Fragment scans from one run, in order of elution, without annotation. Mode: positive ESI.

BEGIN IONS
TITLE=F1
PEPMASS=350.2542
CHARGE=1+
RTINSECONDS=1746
171.120 100
133.105 76
105.073 67
143.089 20
135.084 16
107.052 12
350.255 12
115.094 10
87.063 9
218.157 8
109.032 8
77.042 7
147.120 4
END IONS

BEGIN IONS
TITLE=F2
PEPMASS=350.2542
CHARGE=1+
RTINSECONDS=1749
171.120 100
133.105 65
105.073 60
147.120 22
119.089 20
135.084 20
143.089 18
107.052 15
350.255 11
109.032 9
218.158 8
77.042 5
123.047 4
269.191 4
END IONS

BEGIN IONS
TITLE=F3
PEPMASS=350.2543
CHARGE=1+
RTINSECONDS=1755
171.120 100
133.105 78
105.073 66
143.089 18
135.084 15
107.052 14
87.063 12
350.255 11
218.158 9
77.042 9
109.032 8
115.094 8
147.120 4
119.089 3
END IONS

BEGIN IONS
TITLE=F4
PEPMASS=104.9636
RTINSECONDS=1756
59.068 100
72.937 36
90.948 27
91.056 8
55.935 6
104.964 6
77.079 5
57.935 5
56.942 4
95.050 3
END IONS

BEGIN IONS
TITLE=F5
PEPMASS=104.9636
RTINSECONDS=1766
59.069 100
72.937 26
90.948 20
91.056 8
56.942 5
55.935 5
77.079 5
104.964 4
END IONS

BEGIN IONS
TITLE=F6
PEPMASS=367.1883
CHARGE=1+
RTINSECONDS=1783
367.188 100
335.220 10
73.040 8
279.156 3
101.077 3
149.177 3
180.919 3
139.083 3
154.862 2
END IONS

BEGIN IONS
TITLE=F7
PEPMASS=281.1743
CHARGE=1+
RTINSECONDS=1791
281.173 100
95.086 13
57.070 13
81.070 12
207.080 10
105.070 10
109.101 9
93.070 9
133.101 8
107.086 7
267.000 7
170.928 6
137.133 6
67.054 6
END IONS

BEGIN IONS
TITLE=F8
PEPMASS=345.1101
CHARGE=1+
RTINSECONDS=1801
345.110 100
135.080 9
330.176 7
193.123 5
164.794 4
86.865 4
324.926 4
293.822 4
234.130 4
63.044 3
END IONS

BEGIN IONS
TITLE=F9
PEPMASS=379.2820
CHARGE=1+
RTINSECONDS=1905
379.283 100
319.195 32
337.206 15
163.113 6
240.127 5
65.022 5
79.932 5
207.035 5
83.043 5
END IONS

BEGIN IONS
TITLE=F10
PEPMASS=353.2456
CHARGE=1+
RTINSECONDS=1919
353.245 100
81.070 18
77.009 18
95.086 16
348.727 16
251.856 15
327.093 15
138.135 14
131.929 13
198.055 13
END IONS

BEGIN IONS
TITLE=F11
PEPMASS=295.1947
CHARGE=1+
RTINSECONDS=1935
295.195 100
92.986 22
95.086 19
81.070 19
83.086 13
97.101 12
70.981 11
109.101 11
263.237 10
105.070 9
67.054 9
57.070 9
168.174 8
242.732 7
END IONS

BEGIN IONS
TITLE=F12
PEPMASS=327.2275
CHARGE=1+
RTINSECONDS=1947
327.228 100
313.206 18
211.087 15
183.092 14
140.071 11
239.117 8
93.067 8
166.066 7
91.054 7
224.165 7
226.087 6
309.195 6
271.171 6
209.121 6
END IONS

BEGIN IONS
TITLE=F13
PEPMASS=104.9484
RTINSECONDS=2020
59.069 100
72.937 14
90.948 11
91.056 7
77.079 7
56.942 3
END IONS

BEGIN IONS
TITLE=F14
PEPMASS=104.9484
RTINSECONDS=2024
59.069 100
72.937 19
90.948 17
91.056 6
77.079 6
56.942 3
END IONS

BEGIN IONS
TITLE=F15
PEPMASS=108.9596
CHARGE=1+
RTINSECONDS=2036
97.008 100
99.004 80
78.997 35
60.987 23
80.993 8
76.928 6
95.009 4
93.013 4
67.054 3
END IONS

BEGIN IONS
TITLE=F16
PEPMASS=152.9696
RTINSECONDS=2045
125.039 100
111.023 79
88.953 24
93.013 14
97.008 10
106.964 10
138.974 10
88.908 8
90.953 8
58.943 7
78.997 6
60.958 6
88.937 5
90.916 4
END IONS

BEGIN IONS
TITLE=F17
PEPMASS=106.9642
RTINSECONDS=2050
97.008 100
78.997 29
61.084 25
60.987 12
93.013 9
74.931 8
58.943 5
53.955 3
END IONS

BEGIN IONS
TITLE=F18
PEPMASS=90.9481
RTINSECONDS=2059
72.937 100
90.948 76
55.935 18
57.935 9
58.943 5
END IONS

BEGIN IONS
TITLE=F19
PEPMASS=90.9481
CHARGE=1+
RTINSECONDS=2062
72.937 100
90.948 81
55.935 16
57.935 6
END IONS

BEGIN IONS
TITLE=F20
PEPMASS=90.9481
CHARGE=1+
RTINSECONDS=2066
72.937 100
90.948 79
55.935 16
57.935 3
END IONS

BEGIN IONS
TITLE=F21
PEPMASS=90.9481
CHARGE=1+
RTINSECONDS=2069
72.937 100
90.948 75
55.935 17
END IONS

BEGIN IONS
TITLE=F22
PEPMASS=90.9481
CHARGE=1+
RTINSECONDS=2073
72.937 100
90.948 83
55.935 16
END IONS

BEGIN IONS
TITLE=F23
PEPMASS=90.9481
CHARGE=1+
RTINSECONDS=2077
72.937 100
90.948 83
55.935 16
57.935 4
END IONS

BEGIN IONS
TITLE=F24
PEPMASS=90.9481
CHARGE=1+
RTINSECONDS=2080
72.937 100
90.948 73
55.935 13
END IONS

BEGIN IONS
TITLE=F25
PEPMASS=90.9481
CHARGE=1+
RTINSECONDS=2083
72.937 100
90.948 89
55.935 23
57.935 4
END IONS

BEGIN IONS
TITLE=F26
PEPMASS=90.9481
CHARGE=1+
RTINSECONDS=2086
90.948 100
72.937 100
55.935 19
57.935 4
END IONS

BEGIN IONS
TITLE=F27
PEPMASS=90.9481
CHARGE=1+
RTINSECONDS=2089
72.937 100
90.948 99
55.935 20
57.935 5
END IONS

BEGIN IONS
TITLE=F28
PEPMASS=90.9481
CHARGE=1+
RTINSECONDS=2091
72.937 100
90.948 100
55.935 23
END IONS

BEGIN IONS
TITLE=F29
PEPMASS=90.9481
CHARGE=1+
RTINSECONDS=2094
72.937 100
90.948 94
55.935 21
END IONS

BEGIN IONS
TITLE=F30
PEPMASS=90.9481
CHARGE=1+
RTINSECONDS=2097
72.937 100
90.948 93
55.935 18
END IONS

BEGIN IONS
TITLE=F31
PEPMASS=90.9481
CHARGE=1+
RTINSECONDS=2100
72.937 100
90.948 85
55.935 19
END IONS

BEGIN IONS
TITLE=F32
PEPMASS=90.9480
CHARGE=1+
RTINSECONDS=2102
72.937 100
90.948 97
55.935 20
57.935 4
END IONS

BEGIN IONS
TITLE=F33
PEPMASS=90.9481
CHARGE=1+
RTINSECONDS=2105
72.937 100
90.948 91
55.935 19
END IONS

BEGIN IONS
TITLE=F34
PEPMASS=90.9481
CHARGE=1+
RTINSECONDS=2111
72.937 100
90.948 90
55.935 21
END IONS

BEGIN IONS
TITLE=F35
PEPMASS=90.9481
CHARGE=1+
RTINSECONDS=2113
72.937 100
90.948 77
55.935 18
57.935 4
END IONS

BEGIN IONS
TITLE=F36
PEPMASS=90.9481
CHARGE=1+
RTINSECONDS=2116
72.937 100
90.948 74
55.935 12
END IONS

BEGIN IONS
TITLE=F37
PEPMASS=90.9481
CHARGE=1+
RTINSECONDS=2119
72.937 100
90.948 84
55.935 14
END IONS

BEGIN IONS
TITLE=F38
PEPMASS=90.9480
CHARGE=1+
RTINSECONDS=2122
72.937 100
90.948 79
55.935 19
END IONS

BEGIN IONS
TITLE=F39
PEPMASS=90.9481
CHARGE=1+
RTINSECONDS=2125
72.937 100
90.948 72
55.935 15
END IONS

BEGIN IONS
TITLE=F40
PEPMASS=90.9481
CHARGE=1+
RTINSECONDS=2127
72.937 100
90.948 82
55.935 14
END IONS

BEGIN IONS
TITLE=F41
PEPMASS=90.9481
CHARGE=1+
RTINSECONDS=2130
72.937 100
90.948 79
55.935 20
57.935 4
END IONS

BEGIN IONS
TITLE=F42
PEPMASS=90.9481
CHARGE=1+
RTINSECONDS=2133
72.937 100
90.948 82
55.935 18
57.935 3
END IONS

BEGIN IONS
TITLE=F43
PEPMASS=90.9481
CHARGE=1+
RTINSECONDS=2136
72.937 100
90.948 77
55.935 17
57.935 4
END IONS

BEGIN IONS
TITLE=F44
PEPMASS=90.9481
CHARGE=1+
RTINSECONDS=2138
72.937 100
90.948 85
55.935 19
57.935 5
END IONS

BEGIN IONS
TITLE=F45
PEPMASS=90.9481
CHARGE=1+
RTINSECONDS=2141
72.937 100
90.948 78
55.935 20
END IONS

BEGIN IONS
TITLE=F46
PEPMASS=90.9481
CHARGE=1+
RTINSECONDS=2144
72.937 100
90.948 73
55.935 19
58.943 3
END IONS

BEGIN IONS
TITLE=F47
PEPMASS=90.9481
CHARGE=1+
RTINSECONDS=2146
72.937 100
90.948 75
55.935 18
57.935 5
END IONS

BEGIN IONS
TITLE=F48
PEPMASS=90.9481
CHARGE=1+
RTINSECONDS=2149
72.937 100
90.948 72
55.935 13
END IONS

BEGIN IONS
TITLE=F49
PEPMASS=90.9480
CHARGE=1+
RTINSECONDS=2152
72.937 100
90.948 78
55.935 20
END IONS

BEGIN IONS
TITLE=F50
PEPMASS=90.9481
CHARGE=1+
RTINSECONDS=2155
72.937 100
90.948 80
55.935 13
57.935 4
END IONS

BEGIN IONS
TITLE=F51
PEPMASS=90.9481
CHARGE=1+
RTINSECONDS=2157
72.937 100
90.948 76
55.935 15
57.935 3
END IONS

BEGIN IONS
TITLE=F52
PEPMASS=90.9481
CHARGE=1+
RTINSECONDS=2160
72.937 100
90.948 81
55.935 17
65.039 3
END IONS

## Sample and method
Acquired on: Orbitrap ID-X
Preparation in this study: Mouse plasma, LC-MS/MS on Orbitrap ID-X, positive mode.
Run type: pooled QC
Method: positive mode, Orbitrap ID-X
Data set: Snake Metabolomics bothrops Daboia
Repository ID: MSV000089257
